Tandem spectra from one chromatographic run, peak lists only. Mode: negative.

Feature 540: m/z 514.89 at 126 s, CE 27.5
strong (>30%): 187.96 326.00
medium (5-30%): 164.05 236.06
weak (<5%): 278.20

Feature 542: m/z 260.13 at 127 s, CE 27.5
strong (>30%): 130.98
medium (5-30%): 214.99 216.09
weak (<5%): 131.98

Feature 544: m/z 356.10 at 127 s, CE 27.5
strong (>30%): 194.06

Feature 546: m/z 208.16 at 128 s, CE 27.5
strong (>30%): 164.03
medium (5-30%): 119.98 121.07 145.04 146.06 189.98
weak (<5%): 119.02

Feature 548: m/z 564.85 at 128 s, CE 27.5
strong (>30%): 356.10
weak (<5%): 194.08 354.29

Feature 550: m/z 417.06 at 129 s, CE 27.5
strong (>30%): 208.05
medium (5-30%): 207.23

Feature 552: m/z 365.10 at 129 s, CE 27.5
strong (>30%): 274.98
medium (5-30%): 203.15 305.03 317.03 347.08
weak (<5%): 245.16

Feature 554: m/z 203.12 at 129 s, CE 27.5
strong (>30%): 159.03
medium (5-30%): 115.92 141.99 185.97

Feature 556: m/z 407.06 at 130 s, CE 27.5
strong (>30%): 203.15

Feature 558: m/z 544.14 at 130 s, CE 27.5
strong (>30%): 203.10

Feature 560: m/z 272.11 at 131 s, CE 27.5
strong (>30%): 192.01
medium (5-30%): 153.18 190.03 193.07 254.11
weak (<5%): 210.06

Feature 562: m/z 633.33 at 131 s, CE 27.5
strong (>30%): 429.20
medium (5-30%): 430.19

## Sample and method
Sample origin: Rattus norvegicus
MS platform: Thermo Q Exactive Orbitrap
Preparation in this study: Brain hemisphere flash frozen in liquid nitrogen; reversed phase ACE Excel 2 C18-PFP column (100 x 2.1 mm, 2 um); Thermo Q Exactive Orbitrap, positive and negative modes.
Material: brain tissue
Method: negative mode, reversed phase C18-PFP
Sample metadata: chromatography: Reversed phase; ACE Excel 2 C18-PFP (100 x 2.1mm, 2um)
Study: Cocaine administration and withdrawal
